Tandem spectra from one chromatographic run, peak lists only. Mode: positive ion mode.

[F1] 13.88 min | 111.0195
Peak m/z, Relative intensity
78.9997, 7.3
83.0571, 5.2
88.0031, 16.9
89.0014, 32.6
94.0260, 2.6
97.0081, 100.0
100.0112, 4.4
100.9428, 4.4
106.0137, 39.8
109.0181, 14.5
109.0804, 6.3
111.0188, 27.9

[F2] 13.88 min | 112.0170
Peak m/z, Relative intensity
85.0731, 7.8
88.0036, 43.0
89.0008, 3.9
92.9423, 9.1
97.0082, 100.0
98.0070, 76.2
106.0149, 65.5
107.0106, 9.4
109.0156, 20.8
109.1503, 9.4
110.0133, 10.4
112.0165, 9.1

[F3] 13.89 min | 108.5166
Peak m/z, Relative intensity
93.0401, 52.8
97.0099, 100.0

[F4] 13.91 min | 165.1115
Peak m/z, Relative intensity
80.9474, 6.3
96.9203, 4.7
119.9561, 4.4
119.9761, 10.5
122.0592, 6.1
122.0829, 7.4
123.0880, 7.7
123.9779, 3.6
124.0466, 5.5
124.0876, 30.0
125.0808, 17.9
126.0774, 8.5
135.1048, 4.4
138.1086, 6.9
147.0943, 6.3
150.0852, 5.8
165.1120, 100.0

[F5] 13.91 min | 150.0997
Peak m/z, Relative intensity
80.9482, 8.4
82.0645, 6.2
82.9418, 5.6
123.0904, 6.5
127.0499, 4.2
133.0721, 6.2
136.0994, 9.8
148.0922, 3.9
150.1014, 100.0

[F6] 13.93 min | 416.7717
Peak m/z, Relative intensity
80.9478, 100.0
90.9750, 7.7
107.9635, 8.5
158.9644, 21.3
162.0672, 11.9
184.8867, 16.6
190.8967, 10.6
191.9081, 9.4
192.8996, 14.9
202.8562, 11.5
208.9158, 6.8
216.0199, 8.5
216.9285, 8.1
239.1417, 9.4
248.8553, 8.9
250.8619, 10.6
274.0797, 9.4
306.9321, 7.2
338.8813, 13.2
358.9788, 9.4
414.2278, 7.7
415.2529, 15.3

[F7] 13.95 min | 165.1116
Peak m/z, Relative intensity
80.9482, 12.2
83.0570, 7.7
96.9200, 3.7
118.9575, 4.5
119.0584, 5.2
123.0875, 4.7
124.0855, 36.3
125.0687, 5.5
148.0908, 5.5
149.0787, 4.7
151.0550, 7.5
165.1113, 100.0

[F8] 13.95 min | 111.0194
Peak m/z, Relative intensity
79.9974, 12.4
83.0588, 23.0
88.0042, 71.2
89.0019, 27.9
91.0063, 11.1
97.0082, 100.0
98.0024, 23.9
99.9995, 11.5
101.9401, 8.8
106.0131, 24.8
107.8551, 10.6
109.0137, 12.4
111.0201, 12.4

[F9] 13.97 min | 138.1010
Peak m/z, Relative intensity
76.9310, 4.9
80.9453, 16.7
91.9858, 8.4
96.0451, 6.6
96.9225, 5.5
97.0739, 6.9
98.0668, 6.9
119.9537, 7.2
138.1005, 100.0

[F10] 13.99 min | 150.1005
Peak m/z, Relative intensity
80.9469, 35.3
82.9459, 15.2
83.0579, 9.3
95.0831, 10.0
108.0545, 9.3
118.1441, 19.3
135.0321, 8.9
135.0635, 12.6
148.0838, 9.7
150.1020, 100.0

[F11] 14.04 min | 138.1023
Peak m/z, Relative intensity
80.9453, 15.4
81.0506, 7.4
116.9723, 4.5
118.9653, 8.0
120.0788, 8.0
121.0771, 8.0
138.1005, 100.0

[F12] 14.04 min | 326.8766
Peak m/z, Relative intensity
80.9469, 5.1
90.9754, 74.0
158.9358, 5.1
158.9629, 100.0
175.1049, 7.2
176.9635, 8.1
191.0180, 5.6
203.0221, 9.1
203.0700, 7.4
227.0761, 4.7
232.8839, 4.7
233.8957, 5.1
239.0670, 8.1
240.8810, 6.7
244.9340, 6.5
251.9130, 13.7
261.8894, 17.2
271.0940, 10.0
279.9000, 16.3
282.8992, 5.3
284.9127, 5.6
304.9116, 6.3

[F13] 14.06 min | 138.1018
Peak m/z, Relative intensity
80.9417, 4.7
95.0564, 5.1
96.0775, 5.1
121.0450, 3.3
121.0739, 3.9
138.1005, 100.0

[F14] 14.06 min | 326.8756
Peak m/z, Relative intensity
79.8976, 10.8
90.9754, 38.4
116.9682, 14.1
117.9588, 5.4
119.9579, 8.9
135.0074, 7.6
158.9621, 100.0
159.9559, 8.4
179.0848, 7.0
214.9987, 6.2
233.8989, 16.8
237.1119, 5.7
238.8845, 8.6
249.0983, 6.2
258.8852, 11.6
261.8920, 28.4
263.8883, 6.8
268.8160, 7.3
279.9051, 9.7
284.9153, 9.7
295.1345, 6.2
303.0084, 6.8

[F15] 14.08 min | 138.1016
Peak m/z, Relative intensity
137.0728, 42.4
137.1080, 100.0
138.0676, 29.6
138.1012, 85.2

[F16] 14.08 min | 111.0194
Peak m/z, Relative intensity
88.0024, 39.1
89.0011, 10.0
97.0082, 100.0
106.0000, 5.0
106.0144, 31.5
107.0084, 12.6
111.0154, 8.5

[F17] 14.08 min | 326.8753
Peak m/z, Relative intensity
90.9765, 47.0
115.9613, 6.2
158.9626, 100.0
187.1262, 10.2
190.9008, 16.1
192.8701, 6.7
194.8674, 6.5
230.8907, 6.7
236.8875, 6.7
241.0865, 8.1
256.0777, 6.5
256.1563, 7.0
259.0987, 10.8
261.8931, 23.7
264.8975, 11.3
269.8996, 6.7
279.9043, 22.0
281.8848, 6.5
282.3356, 7.5
295.1270, 7.0
302.9166, 6.7
303.9354, 9.1

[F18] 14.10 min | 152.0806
Peak m/z, Relative intensity
82.0634, 10.8
82.9282, 5.8
82.9442, 11.7
83.0618, 9.6
85.0372, 14.6
95.0577, 10.0
100.9526, 6.7
111.0904, 9.6
112.0908, 13.3
123.0931, 20.4
124.0860, 10.4
125.0633, 10.4
133.9194, 13.7
134.0734, 9.2
136.0855, 12.1
152.0791, 100.0

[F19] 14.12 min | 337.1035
Peak m/z, Relative intensity
80.9471, 12.0
82.9336, 6.9
107.9686, 14.5
132.9848, 6.3
167.9171, 17.7
180.0761, 6.9
181.1487, 10.4
184.8866, 7.6
188.9046, 8.8
190.0589, 8.5
194.9606, 9.8
203.0250, 6.3
319.1739, 4.4
329.8408, 4.4
335.1488, 8.2
337.1038, 100.0

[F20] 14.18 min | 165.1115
Peak m/z, Relative intensity
80.9425, 6.3
81.0717, 6.3
119.9700, 12.4
123.0904, 4.9
124.0853, 29.8
125.0724, 12.4
142.9896, 4.4
147.0943, 6.8
148.0501, 5.4
148.0874, 6.8
149.0808, 7.1
165.1105, 100.0

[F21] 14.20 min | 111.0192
Peak m/z, Relative intensity
79.0000, 11.6
87.0027, 12.4
88.0046, 34.2
89.0011, 13.3
97.0072, 100.0
98.0077, 31.5
99.0049, 10.2
100.0154, 14.2
101.0110, 9.3
106.0153, 47.1
107.0120, 15.1
109.0166, 35.6
111.0194, 12.4

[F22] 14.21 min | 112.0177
Peak m/z, Relative intensity
78.9987, 23.2
88.0032, 62.2
89.0021, 18.6
97.0092, 100.0
97.0671, 8.6
98.0060, 23.2
100.0135, 10.4
101.0086, 17.1
106.0130, 38.2
106.9005, 10.4
110.0169, 9.6
112.0214, 10.0

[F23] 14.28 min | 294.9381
Peak m/z, Relative intensity
90.9760, 75.1
158.8840, 7.6
158.9622, 100.0
159.9651, 11.1
167.0523, 13.8
170.0896, 11.6
170.9659, 9.3
180.9617, 16.0
182.8888, 13.3
201.0693, 12.9
208.2065, 8.0
216.1490, 9.8
226.9503, 48.0
227.1377, 12.0
229.9521, 21.3
237.0972, 12.0
254.2885, 12.4
255.8950, 12.0
268.1230, 7.6
293.0040, 12.4
293.1647, 7.6
294.9391, 9.8

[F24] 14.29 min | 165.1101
Peak m/z, Relative intensity
80.9456, 13.6
106.0639, 7.3
121.0167, 12.9
123.0676, 5.0
123.0748, 9.6
124.0867, 30.1
137.1089, 7.6
145.9283, 8.9
147.0923, 17.2
148.0857, 37.1
148.8452, 4.0
149.0820, 6.0
150.1144, 4.3
165.1110, 100.0

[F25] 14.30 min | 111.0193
Peak m/z, Relative intensity
79.0006, 10.7
87.9982, 8.3
93.9973, 10.4
97.0074, 100.0
98.0011, 9.7
100.0145, 9.0
106.0129, 40.8
107.0073, 7.6
108.0493, 10.4
109.0120, 11.4
111.0188, 10.4

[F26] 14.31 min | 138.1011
Peak m/z, Relative intensity
80.9487, 21.5
95.0311, 8.9
96.0607, 4.9
98.0572, 8.3
121.0688, 10.5
138.1012, 100.0

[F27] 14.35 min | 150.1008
Peak m/z, Relative intensity
80.9468, 57.0
82.9418, 8.8
108.0434, 8.5
108.0771, 8.3
109.0673, 6.3
110.0678, 7.1
111.0839, 6.0
121.0678, 6.8
123.0879, 17.4
133.0486, 12.2
133.0820, 7.1
135.0778, 5.1
150.1000, 100.0

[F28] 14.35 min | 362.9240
Peak m/z, Relative intensity
80.9472, 7.6
90.9739, 26.5
136.0888, 10.5
158.9644, 20.2
162.9982, 10.9
176.9795, 8.4
180.8690, 7.6
184.8882, 8.4
216.9242, 8.4
226.9092, 7.6
226.9499, 100.0
294.9438, 6.3
307.0580, 9.2
313.1153, 7.1
322.9689, 11.3
324.9824, 10.1
334.1495, 8.0
347.1021, 9.7
360.9821, 9.7
361.1290, 18.1
361.2118, 5.0
361.2398, 12.2

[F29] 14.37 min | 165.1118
Peak m/z, Relative intensity
82.0633, 4.2
83.0637, 18.9
107.0834, 9.3
108.0508, 10.8
108.0761, 8.1
123.0833, 11.6
124.0889, 15.1
125.0680, 10.8
129.9704, 12.4
136.0869, 10.0
147.0892, 5.8
148.0873, 18.2
149.0796, 8.1
165.1092, 100.0

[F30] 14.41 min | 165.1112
Peak m/z, Relative intensity
121.0913, 7.3
123.0911, 10.9
124.0769, 15.6
125.0812, 14.9
133.9760, 7.9
138.0498, 7.3
147.0952, 10.3
148.0835, 7.0
149.0835, 11.9
163.0981, 7.9
165.1131, 100.0

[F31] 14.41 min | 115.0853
Peak m/z, Relative intensity
87.0564, 10.9
92.9489, 14.8
112.0163, 14.3
115.0841, 100.0

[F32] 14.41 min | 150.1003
Peak m/z, Relative intensity
80.9464, 46.3
82.9435, 7.0
104.9907, 6.0
107.9604, 7.0
110.0629, 8.0
111.0637, 4.3
122.0796, 8.0
123.9750, 8.3
150.0992, 100.0

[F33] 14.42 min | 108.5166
Peak m/z, Relative intensity
88.0046, 100.0
98.0060, 80.5

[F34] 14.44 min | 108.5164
Peak m/z, Relative intensity
108.0787, 56.8
108.5080, 100.0

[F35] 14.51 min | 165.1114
Peak m/z, Relative intensity
80.9467, 3.3
84.0574, 5.6
109.0757, 5.8
121.0872, 3.3
123.0904, 7.1
124.0847, 28.3
125.0886, 2.6
126.0630, 2.5
133.0593, 3.6
136.0894, 2.3
147.0908, 2.6
148.0863, 10.4
165.1117, 100.0

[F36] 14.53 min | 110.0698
Peak m/z, Relative intensity
82.0638, 2.3
89.0046, 2.7
97.0092, 16.4
98.0016, 2.5
105.9828, 2.1
106.0157, 24.4
110.0702, 100.0

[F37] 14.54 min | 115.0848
Peak m/z, Relative intensity
74.9356, 10.6
90.9946, 11.0
115.0854, 100.0

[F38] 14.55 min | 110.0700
Peak m/z, Relative intensity
88.0119, 2.3
89.0029, 2.1
97.0095, 12.4
97.0538, 2.9
100.0119, 6.1
106.0130, 15.5
110.0707, 100.0

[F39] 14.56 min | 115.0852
Peak m/z, Relative intensity
74.9362, 4.8
100.0037, 13.8
115.0859, 100.0

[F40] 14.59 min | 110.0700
Peak m/z, Relative intensity
93.0460, 2.9
97.0084, 3.8
99.9862, 2.7
100.9450, 1.1
106.0186, 2.9
110.0700, 100.0

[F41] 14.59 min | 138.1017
Peak m/z, Relative intensity
96.0741, 2.5
111.0909, 2.1
116.9698, 0.9
119.9602, 1.7
121.0757, 2.4
122.0713, 2.1
122.0857, 1.9
133.9702, 1.3
136.0913, 2.4
138.1008, 100.0

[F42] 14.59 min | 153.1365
Peak m/z, Relative intensity
96.0814, 5.0
111.0663, 8.2
111.0906, 4.4
112.0737, 5.3
113.1047, 14.7
125.0776, 4.8
134.0730, 4.0
136.0741, 4.5
137.1069, 6.3
151.0668, 4.7
153.1364, 100.0

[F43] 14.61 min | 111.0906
Peak m/z, Relative intensity
78.9970, 2.8
88.0035, 3.4
96.9773, 1.3
97.0072, 13.0
100.0135, 4.0
101.0120, 1.2
102.0652, 1.3
106.0122, 3.1
106.9260, 1.4
111.0900, 100.0

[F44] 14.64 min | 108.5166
Peak m/z, Relative intensity
80.9380, 39.3
87.9996, 35.7
97.0092, 60.7
97.9462, 44.6
98.0116, 100.0
98.9426, 44.6
100.0164, 53.6
105.0123, 50.0
106.0114, 62.5

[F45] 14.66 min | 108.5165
Peak m/z, Relative intensity
74.9932, 3.5
76.9323, 2.4
80.9425, 4.6
87.0045, 12.7
88.0019, 2.2
88.0211, 3.9
88.9079, 4.6
92.0493, 4.6
96.0092, 3.8
97.0085, 8.5
97.9907, 3.4
98.0128, 100.0
100.0116, 9.2
105.0153, 8.8
106.0153, 16.6

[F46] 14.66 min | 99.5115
Peak m/z, Relative intensity
74.9361, 2.6
78.9999, 4.2
87.0024, 4.9
88.0037, 26.7
96.0079, 4.2
97.0084, 100.0
98.0069, 12.1

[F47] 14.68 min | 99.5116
Peak m/z, Relative intensity
74.9370, 7.0
87.0020, 8.0
88.0028, 30.4
89.0027, 8.0
92.9481, 2.9
93.0001, 2.2
96.0093, 14.7
97.0084, 100.0
98.0061, 13.1

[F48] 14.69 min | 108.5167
Peak m/z, Relative intensity
77.9972, 11.8
78.1088, 5.7
79.0114, 4.5
84.9969, 4.0
86.0061, 6.8
86.0269, 3.1
87.0037, 100.0
89.0016, 5.3
95.0118, 3.3
95.0312, 3.5
96.0085, 87.9
97.0291, 4.9
98.0120, 44.3
100.0100, 3.9
104.0365, 12.5
105.0137, 4.3
107.0145, 3.3

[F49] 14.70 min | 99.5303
Peak m/z, Relative intensity
78.9115, 3.0
79.9953, 3.0
83.9980, 2.6
87.0026, 40.9
88.0037, 23.4
88.9994, 7.4
90.9451, 2.6
96.0099, 12.1
97.0090, 100.0
98.0075, 14.1

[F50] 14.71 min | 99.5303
Peak m/z, Relative intensity
77.9986, 5.4
87.0030, 100.0
88.0034, 39.3
88.0226, 41.3
88.0518, 4.6
89.0017, 4.0
90.9461, 6.6
96.0089, 82.0
97.0089, 47.4
97.0268, 35.9
97.1037, 5.0
98.0075, 10.2

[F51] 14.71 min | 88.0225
Peak m/z, Relative intensity
77.9985, 46.0
82.9926, 54.0
86.0047, 100.0

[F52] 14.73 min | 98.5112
Peak m/z, Relative intensity
77.9991, 7.3
79.0052, 3.3
79.0208, 2.9
82.9939, 2.8
86.0050, 4.2
87.0035, 100.0
88.0015, 4.2
88.0220, 6.8
88.9437, 2.2
90.9477, 7.4
93.0115, 2.6
95.0272, 2.2
96.0082, 91.6
96.0379, 2.6
97.0086, 9.8

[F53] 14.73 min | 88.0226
Peak m/z, Relative intensity
82.9481, 55.0
86.0050, 100.0

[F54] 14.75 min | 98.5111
Peak m/z, Relative intensity
74.9496, 2.1
77.9971, 3.7
86.0039, 7.8
86.9775, 2.3
87.0037, 100.0
88.0044, 4.2
90.9460, 3.7
95.0109, 5.8
96.0087, 93.1
97.0091, 4.5

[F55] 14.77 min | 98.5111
Peak m/z, Relative intensity
77.9972, 3.6
86.0051, 9.5
87.0031, 100.0
90.9472, 7.8
95.0109, 4.4
96.0086, 79.5
97.0091, 6.0

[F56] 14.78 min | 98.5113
Peak m/z, Relative intensity
77.9976, 5.2
86.0075, 5.3
87.0032, 77.1
88.0029, 3.1
90.0102, 3.1
90.9464, 9.0
95.0108, 8.6
96.0085, 100.0
97.0093, 4.9

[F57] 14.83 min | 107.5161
Peak m/z, Relative intensity
86.0049, 82.0
86.0259, 14.6
87.0024, 27.0
93.0203, 29.2
95.0092, 100.0
96.0081, 24.7

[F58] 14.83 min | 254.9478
Peak m/z, Relative intensity
113.0898, 12.7
113.9613, 13.6
132.9021, 12.2
155.9724, 26.7
161.0567, 14.9
169.9318, 26.7
170.9306, 11.8
186.9266, 11.8
195.9076, 30.8
205.9772, 13.6
213.9214, 100.0
222.9405, 22.2
225.9237, 12.7
231.8974, 14.0
231.9319, 29.9
233.9580, 20.8
234.9361, 19.0
235.9515, 13.6
236.1574, 14.9
239.9143, 12.2
240.9351, 15.8
251.9188, 16.3

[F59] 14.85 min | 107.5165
Peak m/z, Relative intensity
77.0006, 25.8
77.0168, 22.5
77.9990, 46.7
86.0061, 100.0
87.0031, 48.3
95.0304, 15.8
96.0086, 73.3
97.0112, 43.3
99.0015, 15.0
102.0241, 32.5
104.0229, 40.8

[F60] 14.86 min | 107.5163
Peak m/z, Relative intensity
85.0080, 20.3
86.0040, 58.9
95.0116, 100.0
96.0073, 25.1
104.0355, 33.7

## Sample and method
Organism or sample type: Citrus sinensis
MS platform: maXis 4G
Preparation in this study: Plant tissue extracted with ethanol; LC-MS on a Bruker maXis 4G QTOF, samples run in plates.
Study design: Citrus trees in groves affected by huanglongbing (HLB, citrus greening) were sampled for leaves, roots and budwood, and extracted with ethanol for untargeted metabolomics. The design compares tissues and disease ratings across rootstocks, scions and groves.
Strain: Temple
Genotype: rootstock: Cleopatra Mandarin
Material: Leaf
Hlb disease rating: 3
Title: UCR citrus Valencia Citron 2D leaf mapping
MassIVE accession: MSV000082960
